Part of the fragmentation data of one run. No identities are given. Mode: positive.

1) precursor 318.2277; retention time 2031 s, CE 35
TRACE (<5%): 276.293. MINOR (5-20%): 298.056,283.238,277.046,274.062,272.076,239.099,237.241,159.074,139.048,137.039,123.151,97.123. MAJOR (20-50%): 300.948,300.070,214.892. DOMINANT (>50%): 272.994,255.014.

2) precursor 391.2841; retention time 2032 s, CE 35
TRACE (<5%): 349.664,329.027,328.079. MINOR (5-20%): 381.355,374.264,373.128,372.131,345.002,327.082,309.361,299.010,298.064,296.977,259.816,150.042. MAJOR (20-50%): 278.999,167.023. DOMINANT (>50%): 149.021.

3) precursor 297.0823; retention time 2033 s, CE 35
MINOR (5-20%): 279.236. DOMINANT (>50%): 281.083.

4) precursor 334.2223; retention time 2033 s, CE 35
MINOR (5-20%): 317.723,299.314,292.178,275.169,260.052,236.960,212.976,180.996,171.026,153.147,141.168. MAJOR (20-50%): 317.040,293.029,271.310,215.076,113.093. DOMINANT (>50%): 316.167,289.063.

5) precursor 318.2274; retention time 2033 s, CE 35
TRACE (<5%): 221.264,211.215,155.051,139.055,125.051. MINOR (5-20%): 309.024,276.976,272.195,238.999,237.201,214.860,195.190,137.124,123.029. MAJOR (20-50%): 300.979,300.011. DOMINANT (>50%): 272.937,254.854.

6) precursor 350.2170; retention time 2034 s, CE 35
MINOR (5-20%): 341.227,332.984,329.122,324.761,306.023,273.038,271.294,262.177,256.134,220.145,132.133,123.013,101.108. MAJOR (20-50%): 309.128,286.937,276.072,111.115. DOMINANT (>50%): 332.122.

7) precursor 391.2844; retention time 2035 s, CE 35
TRACE (<5%): 329.166,326.290. MINOR (5-20%): 374.248,373.027,372.198,344.957,328.199,327.017,309.299,299.054,298.095,297.040,259.787,149.893,123.153. MAJOR (20-50%): 279.099,166.952. DOMINANT (>50%): 149.046.

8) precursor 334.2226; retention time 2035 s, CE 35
MINOR (5-20%): 309.802,298.943,269.938,260.274,255.284,171.141,165.090,148.903,141.013,111.114. MAJOR (20-50%): 293.162,288.301,156.994,113.142,97.050. DOMINANT (>50%): 316.190,288.959,270.907.

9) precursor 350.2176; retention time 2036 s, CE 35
MINOR (5-20%): 313.941,309.044,305.994,305.227,276.243,270.224,262.004,220.066,219.218,187.162,156.967,141.140,120.976,111.083. MAJOR (20-50%): 286.945,268.768,112.892. DOMINANT (>50%): 332.248.

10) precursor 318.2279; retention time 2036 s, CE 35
MINOR (5-20%): 306.812,297.859,295.011,276.967,274.927,238.978,222.222,219.091,214.775,199.157,197.241,158.985,155.119. MAJOR (20-50%): 301.046,300.125,272.237. DOMINANT (>50%): 273.098,254.922.

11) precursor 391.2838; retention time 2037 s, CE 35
TRACE (<5%): 346.990,295.083. MINOR (5-20%): 374.035,373.012,371.831,355.258,346.057,344.869,309.120,299.124,297.964,296.969,259.773,123.049. MAJOR (20-50%): 326.847,278.977,167.000. DOMINANT (>50%): 148.997.

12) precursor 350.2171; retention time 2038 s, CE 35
MINOR (5-20%): 333.241,328.952,327.218,322.194,307.866,307.245,291.307,268.785,220.231,163.196,132.073,113.102,111.072. MAJOR (20-50%): 309.127,305.187,286.969,276.248. DOMINANT (>50%): 332.115.

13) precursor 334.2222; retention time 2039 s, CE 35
MINOR (5-20%): 317.061,293.034,270.227,260.238,255.207,253.056,204.159,171.054,159.142,153.054,123.119,97.090. MAJOR (20-50%): 270.962,186.931,100.879. DOMINANT (>50%): 316.173,289.026,113.106.

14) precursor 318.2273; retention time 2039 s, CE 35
TRACE (<5%): 293.077,266.975,259.208,113.090. MINOR (5-20%): 275.780,258.315,254.310,239.167,236.765,178.972,158.969,137.106,123.081,97.083. MAJOR (20-50%): 300.984,300.068,255.004. DOMINANT (>50%): 272.886.

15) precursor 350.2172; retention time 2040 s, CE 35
MAJOR (20-50%): 329.253,314.948,310.183,308.008,293.261,291.111,284.808,275.903,217.087,123.158,111.106. DOMINANT (>50%): 333.248,332.157,331.324,305.093,304.295,287.017,285.938.

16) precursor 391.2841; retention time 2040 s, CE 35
TRACE (<5%): 359.202,345.697,327.762,310.175,299.039,297.103. MINOR (5-20%): 373.080,166.971. MAJOR (20-50%): 279.067. DOMINANT (>50%): 149.087.

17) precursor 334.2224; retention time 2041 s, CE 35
MINOR (5-20%): 298.073,283.072,252.961,249.312,215.126,212.968,156.857,153.146. MAJOR (20-50%): 293.024,288.161,271.075,270.327,260.108,123.097,113.047,111.056. DOMINANT (>50%): 316.058,288.893.

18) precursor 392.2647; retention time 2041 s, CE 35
MINOR (5-20%): 357.217,350.688,280.063,278.339,261.919,260.987,215.129,171.174,167.118,157.029,141.083. MAJOR (20-50%): 374.305,347.226,328.825,310.986,295.348,150.046. DOMINANT (>50%): 148.987.

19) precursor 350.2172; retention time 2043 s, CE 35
MINOR (5-20%): 340.147,334.027,313.188,307.992,303.120,276.120,269.198,137.024. MAJOR (20-50%): 309.126,304.239,291.014,286.979,123.146,111.065. DOMINANT (>50%): 333.132,332.101,331.082,305.115.

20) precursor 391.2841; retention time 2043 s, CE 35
TRACE (<5%): 373.988,349.697,348.105,345.351,299.058,259.171. MINOR (5-20%): 373.021,166.944. MAJOR (20-50%): 278.981. DOMINANT (>50%): 149.032.

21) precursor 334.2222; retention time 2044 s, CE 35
MINOR (5-20%): 303.116,293.092,253.313,197.043,180.986,101.004. MAJOR (20-50%): 316.933,305.174,274.185,260.156,123.080,112.998,109.130. DOMINANT (>50%): 316.112,289.063,288.302,271.155,111.095.

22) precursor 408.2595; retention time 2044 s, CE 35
TRACE (<5%): 328.360,284.040. MINOR (5-20%): 399.211,397.479,380.302,365.259,362.972,362.064,327.259,313.211,310.791,310.172,226.137,179.878,140.903. MAJOR (20-50%): 366.984,344.898. DOMINANT (>50%): 390.349.

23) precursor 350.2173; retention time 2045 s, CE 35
MINOR (5-20%): 329.024,315.315,312.825,308.220,295.038,277.304,275.336,157.087,111.115. MAJOR (20-50%): 341.687,304.316,286.800,286.151,276.211. DOMINANT (>50%): 333.312,332.224,331.206,305.141.

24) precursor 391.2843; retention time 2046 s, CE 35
TRACE (<5%): 346.094,345.132,328.251,310.246. MINOR (5-20%): 373.118,299.026,167.015. MAJOR (20-50%): 279.154. DOMINANT (>50%): 149.120.

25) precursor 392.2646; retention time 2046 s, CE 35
MINOR (5-20%): 328.341,311.038,278.306,167.062,141.177. MAJOR (20-50%): 350.704,318.227,279.063,259.970,168.125,123.160. DOMINANT (>50%): 374.093,347.228,329.117,295.199,280.016,150.084,149.024.

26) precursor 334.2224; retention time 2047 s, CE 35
MINOR (5-20%): 324.863,293.214,288.174,278.173,274.302,260.208,231.073,215.001,199.175,171.096,157.065,151.136,101.073,98.954,97.046. MAJOR (20-50%): 111.153. DOMINANT (>50%): 315.894,288.984.

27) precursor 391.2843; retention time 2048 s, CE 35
TRACE (<5%): 347.127,346.130,295.159,213.152,150.031. MINOR (5-20%): 374.125,372.989,371.980,349.250,345.030,327.056,299.032,298.035,297.000,123.144. MAJOR (20-50%): 278.993,166.969. DOMINANT (>50%): 148.975.

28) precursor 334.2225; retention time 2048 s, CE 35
MINOR (5-20%): 306.107,299.249,298.220,293.040,259.977,240.279,215.213,197.089,171.085,151.123,123.148,109.082,97.039. MAJOR (20-50%): 269.942,113.060. DOMINANT (>50%): 316.263,289.187,271.042.

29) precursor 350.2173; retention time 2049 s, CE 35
MINOR (5-20%): 341.869,329.838,322.212,303.774,302.262,276.333,231.192,154.934,140.983,123.132,114.932. MAJOR (20-50%): 339.786,333.259,308.728,287.161,229.055. DOMINANT (>50%): 332.266,305.031.

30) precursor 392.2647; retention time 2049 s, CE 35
MINOR (5-20%): 383.323,371.198,356.077,311.087,261.805,261.170,167.978,167.009,156.970,155.057,123.119. MAJOR (20-50%): 374.015,295.034,279.771. DOMINANT (>50%): 346.913,329.097,150.056,149.128.

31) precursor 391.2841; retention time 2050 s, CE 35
TRACE (<5%): 354.124,347.078,309.226,259.317. MINOR (5-20%): 373.225,372.443,345.173,329.078,328.163,327.080,299.088,297.938,296.906,259.926,169.060. MAJOR (20-50%): 278.962,167.037. DOMINANT (>50%): 149.037.

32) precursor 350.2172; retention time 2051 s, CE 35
MINOR (5-20%): 341.208,335.150,333.304,319.207,314.305,309.289,303.325,301.745,287.326,276.271,271.110,269.273,186.950,156.909. MAJOR (20-50%): 341.876,304.976,111.061. DOMINANT (>50%): 332.233.

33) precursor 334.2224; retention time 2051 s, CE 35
MINOR (5-20%): 325.242,299.210,298.107,253.005,237.236,235.275,231.052,210.102. MAJOR (20-50%): 317.088,288.007,215.036,170.982,111.091,96.981. DOMINANT (>50%): 316.113,288.911,270.996,113.145.

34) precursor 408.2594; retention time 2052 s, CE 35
TRACE (<5%): 391.282,345.946,320.236,318.862,291.264,173.200,154.952,139.031. MINOR (5-20%): 399.839,367.121,363.815,362.958,362.165,357.727,327.137,189.164. MAJOR (20-50%): 345.086. DOMINANT (>50%): 390.273.

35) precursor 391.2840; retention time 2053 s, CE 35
MINOR (5-20%): 374.349,373.261,372.267,344.870,310.988,309.158,296.918,278.109,260.900,260.175,150.111,123.090. MAJOR (20-50%): 327.080,299.046,298.049,278.977,167.053. DOMINANT (>50%): 149.038.

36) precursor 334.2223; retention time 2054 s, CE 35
MINOR (5-20%): 319.254,318.255,316.906,299.218,293.723,292.953,253.001,237.260,157.075,153.160. MAJOR (20-50%): 289.199,260.127,192.967,187.103,113.028,111.049. DOMINANT (>50%): 315.982,271.025.

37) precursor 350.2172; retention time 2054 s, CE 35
MAJOR (20-50%): 338.680,322.049,314.183,305.323,292.221,269.092,262.149,212.793,157.116,142.986. DOMINANT (>50%): 333.068,332.298,309.163,308.320,304.701,291.061,286.973,276.050.

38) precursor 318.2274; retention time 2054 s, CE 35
MINOR (5-20%): 303.299,286.892,276.725,260.799,259.175,241.167,239.292,179.204,155.015,97.133,95.071. MAJOR (20-50%): 301.125,300.179,254.261,237.154,214.856. DOMINANT (>50%): 273.097,255.030.

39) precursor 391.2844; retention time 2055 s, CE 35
TRACE (<5%): 349.950,344.252,151.103. MINOR (5-20%): 374.343,373.217,372.313,347.157,345.943,345.031,327.139,309.116,298.952,297.965,297.198,150.140. MAJOR (20-50%): 279.017,166.909. DOMINANT (>50%): 149.050.

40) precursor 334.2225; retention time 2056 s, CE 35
MINOR (5-20%): 260.139,241.206,214.768,187.088,181.073,174.955,162.993,155.104,141.042. MAJOR (20-50%): 317.003,292.852,152.934,123.123,111.096. DOMINANT (>50%): 315.972,289.007,270.846,113.085.

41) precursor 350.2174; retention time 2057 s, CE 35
MINOR (5-20%): 341.686,315.017,309.174,304.188,287.124,276.187,270.850,257.249,251.121,247.931,219.957,213.207,185.129,167.098,151.189. MAJOR (20-50%): 333.043,305.059. DOMINANT (>50%): 332.121.

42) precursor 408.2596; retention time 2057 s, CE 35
TRACE (<5%): 399.180,371.373,361.150,327.271,311.134,259.144,251.069,199.127,137.139. MINOR (5-20%): 391.417,372.419,366.836,363.177,348.358,159.189,157.147. MAJOR (20-50%): 344.785. DOMINANT (>50%): 390.241.

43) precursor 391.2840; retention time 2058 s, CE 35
TRACE (<5%): 347.381,169.053. MINOR (5-20%): 374.215,373.208,372.081,346.100,344.949,328.269,327.008,309.096,299.066,298.095,297.072,150.011,123.143. MAJOR (20-50%): 278.982,167.007. DOMINANT (>50%): 149.016.

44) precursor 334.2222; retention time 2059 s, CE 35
MINOR (5-20%): 317.201,299.089,298.315,293.100,256.301,253.276,214.969,186.945,181.172,179.217,155.197,152.950,137.182,122.965,113.151. MAJOR (20-50%): 316.238,111.100. DOMINANT (>50%): 288.886.

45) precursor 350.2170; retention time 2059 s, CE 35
MINOR (5-20%): 291.759,286.108,246.010,219.248,157.059,121.001. MAJOR (20-50%): 322.061,305.056,286.919,275.991,246.901,169.113,137.066,123.165. DOMINANT (>50%): 341.383,333.282,332.297,309.068.

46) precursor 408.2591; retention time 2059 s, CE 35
TRACE (<5%): 363.423. MINOR (5-20%): 399.474,391.357,384.450,372.070,361.295,350.181,348.136,309.696,296.062,278.258,238.832,156.895,139.119,129.110. MAJOR (20-50%): 366.956,345.054. DOMINANT (>50%): 390.234.

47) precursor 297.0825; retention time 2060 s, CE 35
TRACE (<5%): 278.225,254.943,251.058. MINOR (5-20%): 282.110,279.213. DOMINANT (>50%): 281.059.

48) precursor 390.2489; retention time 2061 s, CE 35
TRACE (<5%): 382.665,350.174,345.908,328.077,310.228,259.236. MINOR (5-20%): 373.137,298.967,260.975,260.221. MAJOR (20-50%): 278.998,166.888. DOMINANT (>50%): 149.122.

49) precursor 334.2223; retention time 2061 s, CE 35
MINOR (5-20%): 321.831,317.027,297.214,293.147,292.332,288.026,284.794,181.167,156.994,101.091,97.074. MAJOR (20-50%): 259.995,255.109,113.040. DOMINANT (>50%): 316.335,315.701,289.146,270.833.

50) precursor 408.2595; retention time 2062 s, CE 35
TRACE (<5%): 379.374,366.674,363.002,320.333,276.342,225.070,199.079,196.942,177.189,167.130. MINOR (5-20%): 398.895,365.281,362.186,345.036,262.082,229.096,179.073. DOMINANT (>50%): 390.416.

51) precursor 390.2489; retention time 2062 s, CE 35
MINOR (5-20%): 373.339,345.859,285.321,267.093,215.103,209.248,183.041,167.031,153.095. MAJOR (20-50%): 348.845,330.351,311.044,309.083,296.999. DOMINANT (>50%): 372.051,344.942,327.299,298.000.

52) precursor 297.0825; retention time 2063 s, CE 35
MINOR (5-20%): 282.082,279.269. DOMINANT (>50%): 281.077.

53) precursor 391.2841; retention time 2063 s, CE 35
TRACE (<5%): 382.370,373.913,349.783,345.906,329.132,328.029,326.872,298.352,296.902,262.183. MINOR (5-20%): 373.252,299.032,260.943,260.128. MAJOR (20-50%): 278.898,167.000. DOMINANT (>50%): 149.082.

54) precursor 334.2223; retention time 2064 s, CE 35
MINOR (5-20%): 325.194,322.172,317.307,313.729,299.255,256.921,230.213,187.026,171.156,139.182,123.132,99.099. MAJOR (20-50%): 297.921,292.943,113.051. DOMINANT (>50%): 316.197,288.944,271.162.

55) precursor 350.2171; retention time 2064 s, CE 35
MINOR (5-20%): 334.948,331.203,305.223,301.182,282.980,277.289,237.033,236.104,235.214,221.262,141.090. MAJOR (20-50%): 333.259,275.893,269.305,262.311,195.943. DOMINANT (>50%): 332.250,287.020.

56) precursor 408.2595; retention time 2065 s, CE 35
MINOR (5-20%): 391.270,384.742,372.170,363.232,349.329,334.060,318.982,316.969,314.854,310.003,275.246,273.303,257.164,194.976,125.035. MAJOR (20-50%): 367.082. DOMINANT (>50%): 390.248,344.810.

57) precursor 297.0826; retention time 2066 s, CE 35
TRACE (<5%): 278.234,255.099,251.118. MINOR (5-20%): 282.109,279.244. DOMINANT (>50%): 281.058.

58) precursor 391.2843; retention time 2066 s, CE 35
TRACE (<5%): 374.082,370.864,355.043,349.688,346.067,345.072,327.900,298.097,296.867. MINOR (5-20%): 372.985,298.995,260.750,259.988,167.072. MAJOR (20-50%): 278.882. DOMINANT (>50%): 149.116.

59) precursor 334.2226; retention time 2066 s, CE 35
MINOR (5-20%): 315.367,293.844,252.794,246.156,153.133,115.142,109.099,101.103. MAJOR (20-50%): 325.208,317.128,313.257,292.983,123.101,97.100. DOMINANT (>50%): 316.256,289.041,271.092,113.145.

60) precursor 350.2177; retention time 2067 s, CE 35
MINOR (5-20%): 334.904,304.150,303.357,294.194,292.096,290.153,276.103,230.904,220.230,157.045,111.138. MAJOR (20-50%): 309.020,305.217,286.979,269.047,123.030. DOMINANT (>50%): 341.211,332.107.

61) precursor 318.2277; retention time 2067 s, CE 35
MINOR (5-20%): 309.974,277.104,274.106,268.858,239.232,219.156,215.155,197.125,179.121,158.902,141.108,137.100,123.132,97.071. MAJOR (20-50%): 301.102,300.166,255.208. DOMINANT (>50%): 273.025.

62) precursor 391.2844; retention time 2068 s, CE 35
TRACE (<5%): 373.727,328.157,280.001. MINOR (5-20%): 373.010,372.127,349.922,345.834,344.962,309.017,298.939,297.967,297.040,278.307,150.137. MAJOR (20-50%): 326.979,278.975,167.034. DOMINANT (>50%): 149.094.

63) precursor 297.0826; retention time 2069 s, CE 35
MINOR (5-20%): 279.252. DOMINANT (>50%): 281.155.

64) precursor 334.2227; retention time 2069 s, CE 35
MINOR (5-20%): 319.269,306.176,293.962,293.007,215.057,213.153,197.155,153.138,123.129,110.925,100.925,99.105. MAJOR (20-50%): 317.126,157.148,113.081. DOMINANT (>50%): 316.217,289.076,270.969.

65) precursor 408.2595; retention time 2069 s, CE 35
TRACE (<5%): 333.903,242.989. MINOR (5-20%): 391.166,389.840,384.989,372.263,364.171,363.273,362.143,349.330,328.955,327.252,162.983,139.076,127.112. MAJOR (20-50%): 366.713,344.936. DOMINANT (>50%): 390.445.

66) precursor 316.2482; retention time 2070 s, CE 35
TRACE (<5%): 308.104,296.240,285.208,281.263,224.081,193.200,183.110,161.911,151.114. MINOR (5-20%): 303.986,274.923,270.091,213.175,169.113,153.199. MAJOR (20-50%): 299.088. DOMINANT (>50%): 298.031,271.092.

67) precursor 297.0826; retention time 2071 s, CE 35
TRACE (<5%): 254.959,251.100. MINOR (5-20%): 282.117,279.227. DOMINANT (>50%): 281.116.

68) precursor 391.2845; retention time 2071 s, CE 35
TRACE (<5%): 374.371,363.278,356.279,350.103,348.127,346.143,328.321,296.903,285.131,189.045. MINOR (5-20%): 373.043,327.707,298.875. MAJOR (20-50%): 278.943,167.055. DOMINANT (>50%): 149.005.

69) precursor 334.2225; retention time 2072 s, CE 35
MINOR (5-20%): 325.213,294.695,293.724,291.188,259.999,229.963,214.812,182.934,170.986,140.852,123.079,114.967. MAJOR (20-50%): 293.003,288.175,113.109. DOMINANT (>50%): 316.229,289.003,271.105.

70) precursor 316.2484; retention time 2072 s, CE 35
TRACE (<5%): 304.067,295.268,292.987,272.312,257.094,217.234,214.039,198.994,150.909,146.932. MINOR (5-20%): 307.377,299.053,274.821,213.085,169.083. MAJOR (20-50%): 298.021. DOMINANT (>50%): 271.062,252.963.

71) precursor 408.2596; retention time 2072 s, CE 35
TRACE (<5%): 363.401,357.975,329.264,327.170,324.915,286.930,214.844,173.060,169.107,156.975. MINOR (5-20%): 391.265,385.106,360.873,312.979. MAJOR (20-50%): 366.704,362.657,344.932. DOMINANT (>50%): 390.396.

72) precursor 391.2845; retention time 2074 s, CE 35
TRACE (<5%): 363.178,361.662,350.028,348.197,346.144,345.314,328.110,327.267. MINOR (5-20%): 373.217,298.972,260.962,260.141,167.061. DOMINANT (>50%): 278.896,149.047.

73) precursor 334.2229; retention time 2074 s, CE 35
MINOR (5-20%): 293.097,255.138,252.846,247.070,213.080,193.156,174.898,156.975,101.070,97.020. MAJOR (20-50%): 324.794,317.002,315.912,298.954,275.141,259.907. DOMINANT (>50%): 289.213,270.914.

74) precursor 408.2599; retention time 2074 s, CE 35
TRACE (<5%): 328.651,294.692,168.901,156.924,155.093,151.149. MINOR (5-20%): 390.846,366.867,363.149,355.233,354.342,332.293,323.094,311.016,137.057,123.116. MAJOR (20-50%): 344.971. DOMINANT (>50%): 390.215.

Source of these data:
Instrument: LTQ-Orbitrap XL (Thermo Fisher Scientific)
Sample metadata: blank injection
Study: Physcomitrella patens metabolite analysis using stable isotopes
